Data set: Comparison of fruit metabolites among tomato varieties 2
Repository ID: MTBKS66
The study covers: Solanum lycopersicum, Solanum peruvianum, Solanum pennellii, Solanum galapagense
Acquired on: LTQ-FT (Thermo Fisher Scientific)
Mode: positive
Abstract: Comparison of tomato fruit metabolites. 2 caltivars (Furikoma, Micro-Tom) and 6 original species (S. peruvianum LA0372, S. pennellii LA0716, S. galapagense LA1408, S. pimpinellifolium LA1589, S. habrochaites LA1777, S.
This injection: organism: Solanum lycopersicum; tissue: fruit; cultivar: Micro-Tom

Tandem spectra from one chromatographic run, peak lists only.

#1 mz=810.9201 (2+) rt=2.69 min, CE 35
666.0979(13%)
680.0399(48%)
722.5530(13%)
736.5566(100%)
737.3990(12%)
788.0960(23%)
793.6505(11%)
1065.4956(8%)
1164.5173(14%)
1165.5310(10%)

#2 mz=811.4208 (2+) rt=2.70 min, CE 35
666.4804(17%)
680.1991(50%)
680.8796(19%)
722.7734(14%)
736.8033(100%)
737.4807(37%)
788.3448(17%)
789.0660(11%)
1164.4247(9%)
1165.5524(20%)

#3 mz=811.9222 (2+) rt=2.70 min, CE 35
666.8657(13%)
680.2587(23%)
680.9653(41%)
723.4754(15%)
736.6867(29%)
737.4131(100%)
789.0184(26%)
794.0478(8%)
1165.5642(10%)
1166.5723(12%)

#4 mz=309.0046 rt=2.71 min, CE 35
201.9781(12%)
203.0715(18%)
210.1456(8%)
244.1041(11%)
245.0934(85%)
246.1022(11%)
265.9842(14%)
266.9666(36%)
280.0167(12%)
280.9920(100%)

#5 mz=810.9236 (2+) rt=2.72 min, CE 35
666.0483(20%)
680.0504(72%)
722.4300(13%)
736.3643(100%)
736.9777(65%)
788.1234(27%)
793.5633(11%)
1065.4697(11%)
1164.5315(24%)
1165.5033(13%)

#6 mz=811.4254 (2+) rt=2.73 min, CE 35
666.1999(13%)
679.9162(14%)
680.5380(55%)
722.7659(13%)
736.7742(100%)
737.4845(34%)
788.5331(23%)
793.9285(10%)
1066.4666(10%)
1165.5337(20%)

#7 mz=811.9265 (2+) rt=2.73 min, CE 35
666.6385(13%)
680.1452(22%)
680.9298(39%)
723.1182(13%)
736.6461(31%)
737.4417(100%)
788.9594(29%)
793.9982(13%)
1165.5854(13%)
1166.5365(13%)

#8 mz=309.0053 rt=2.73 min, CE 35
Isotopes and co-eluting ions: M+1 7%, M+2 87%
201.9915(10%)
203.0695(19%)
210.0764(9%)
244.0198(9%)
245.0429(92%)
246.0948(13%)
266.0255(10%)
266.9672(34%)
280.0285(10%)
281.0131(100%)

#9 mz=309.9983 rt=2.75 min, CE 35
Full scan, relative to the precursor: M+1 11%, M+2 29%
177.0773(6%)
202.0554(11%)
204.0450(21%)
208.0701(6%)
244.0241(29%)
245.3056(8%)
246.0479(59%)
247.1817(9%)
267.8958(46%)
282.0301(100%)

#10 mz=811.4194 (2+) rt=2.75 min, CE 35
666.1738(16%)
679.7785(9%)
680.4691(48%)
723.1404(12%)
728.1074(9%)
736.8188(100%)
737.5482(25%)
788.4526(21%)
793.8461(9%)
1165.5613(19%)

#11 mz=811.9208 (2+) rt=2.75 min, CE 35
666.9215(14%)
680.1968(25%)
680.9621(49%)
723.5054(17%)
736.7802(49%)
737.5162(100%)
788.9340(30%)
794.1252(13%)
1165.4941(12%)
1166.4937(18%)

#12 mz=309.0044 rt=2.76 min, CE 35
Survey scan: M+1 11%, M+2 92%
201.9930(13%)
203.0260(19%)
209.0997(9%)
244.0386(10%)
245.0473(86%)
246.0600(14%)
266.0250(13%)
267.0133(31%)
280.0281(13%)
281.0260(100%)

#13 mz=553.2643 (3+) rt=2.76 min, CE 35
532.4384(26%)
533.5307(26%)
541.8461(41%)
575.2548(36%)
631.9565(50%)
676.3167(29%)
690.3005(100%)
690.9978(65%)
701.6659(30%)
733.6395(27%)

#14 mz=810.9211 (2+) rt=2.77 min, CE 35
666.1105(21%)
680.0655(83%)
722.4082(12%)
723.0274(13%)
736.2949(100%)
736.9757(76%)
787.7923(17%)
788.5934(16%)
1164.4830(24%)
1165.4802(14%)

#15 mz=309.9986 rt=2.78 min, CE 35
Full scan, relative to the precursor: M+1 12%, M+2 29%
177.0392(5%)
202.0583(11%)
204.0380(21%)
209.1695(7%)
244.0882(27%)
245.1656(6%)
246.0668(58%)
247.1293(8%)
268.0138(48%)
282.0220(100%)

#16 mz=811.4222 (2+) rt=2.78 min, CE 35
666.2435(11%)
680.2527(42%)
681.0024(16%)
723.0455(11%)
736.9525(100%)
788.3666(14%)
789.0829(8%)
1164.6324(8%)
1165.5583(14%)
1222.5580(6%)

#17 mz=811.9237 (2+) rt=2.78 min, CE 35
666.4884(14%)
680.6407(47%)
681.3798(11%)
723.3952(9%)
736.6782(25%)
737.4417(100%)
788.8643(18%)
1066.5825(9%)
1165.5394(10%)
1166.4886(13%)

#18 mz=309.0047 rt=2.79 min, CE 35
201.9907(12%)
202.9928(22%)
209.1185(8%)
244.0272(8%)
245.0385(92%)
246.1329(13%)
265.9371(12%)
267.0116(34%)
280.0197(10%)
281.0205(100%)

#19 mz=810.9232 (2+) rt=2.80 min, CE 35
665.7443(13%)
680.0493(73%)
722.5727(17%)
736.3909(100%)
737.0062(57%)
788.0941(27%)
793.5272(12%)
1065.4624(10%)
1164.4902(27%)
1165.5164(14%)

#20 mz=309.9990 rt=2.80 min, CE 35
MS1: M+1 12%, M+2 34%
177.0992(6%)
202.0315(9%)
204.0115(17%)
209.1702(6%)
244.0766(32%)
245.2396(5%)
246.0792(60%)
247.0502(8%)
267.9993(45%)
281.9970(100%)

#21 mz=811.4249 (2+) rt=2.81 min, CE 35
666.2050(16%)
680.2826(41%)
680.9698(14%)
722.8870(13%)
736.8437(100%)
737.5268(22%)
788.3197(14%)
794.1976(8%)
1165.5217(13%)
1222.4849(9%)

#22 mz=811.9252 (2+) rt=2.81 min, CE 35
666.8802(10%)
680.1653(15%)
680.8955(35%)
723.4399(7%)
737.1603(100%)
737.9318(17%)
789.0497(24%)
793.9769(6%)
1165.5369(9%)
1166.4955(12%)

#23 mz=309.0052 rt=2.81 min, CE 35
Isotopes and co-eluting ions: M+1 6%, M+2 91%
201.9878(15%)
202.9995(22%)
210.1785(9%)
244.2188(13%)
245.0468(94%)
246.1037(15%)
265.9294(12%)
266.9648(36%)
280.1764(14%)
280.9709(100%)

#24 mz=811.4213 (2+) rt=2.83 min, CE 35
666.2179(12%)
680.2518(46%)
680.9967(15%)
723.0845(16%)
736.7903(100%)
737.4866(40%)
788.5783(25%)
793.6613(12%)
1165.5015(21%)
1222.5410(8%)

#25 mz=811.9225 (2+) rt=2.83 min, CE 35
667.0081(14%)
680.1628(24%)
680.9416(43%)
723.5194(13%)
736.6957(28%)
737.4280(100%)
788.9493(23%)
794.1570(14%)
1165.5508(10%)
1166.5350(16%)

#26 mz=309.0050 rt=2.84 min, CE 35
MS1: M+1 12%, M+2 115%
202.0203(11%)
203.0150(19%)
209.0869(8%)
210.1553(10%)
245.0544(85%)
246.1314(12%)
265.9626(13%)
266.9810(30%)
280.0008(10%)
280.9951(100%)

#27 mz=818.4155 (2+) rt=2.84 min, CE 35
665.9958(15%)
679.7697(34%)
680.3986(22%)
736.4589(68%)
777.9775(56%)
786.5638(100%)
1065.3970(17%)
1164.5281(42%)
1165.5997(15%)
1221.4688(15%)

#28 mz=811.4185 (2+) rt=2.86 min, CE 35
666.3349(15%)
680.2659(48%)
681.0428(18%)
722.7227(12%)
736.7149(100%)
737.3796(43%)
788.3878(20%)
793.6207(11%)
1165.4786(21%)
1222.6165(10%)

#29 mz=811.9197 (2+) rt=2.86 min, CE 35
666.7233(20%)
680.1556(40%)
680.9932(66%)
723.6523(17%)
736.7770(75%)
737.3967(100%)
738.0732(42%)
788.8637(25%)
794.1446(19%)
1166.5063(22%)

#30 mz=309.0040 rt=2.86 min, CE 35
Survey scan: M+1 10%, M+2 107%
201.9175(11%)
202.9549(25%)
209.0951(9%)
244.1257(11%)
245.0729(95%)
246.0725(14%)
265.9838(11%)
267.0134(38%)
280.0571(11%)
281.0301(100%)
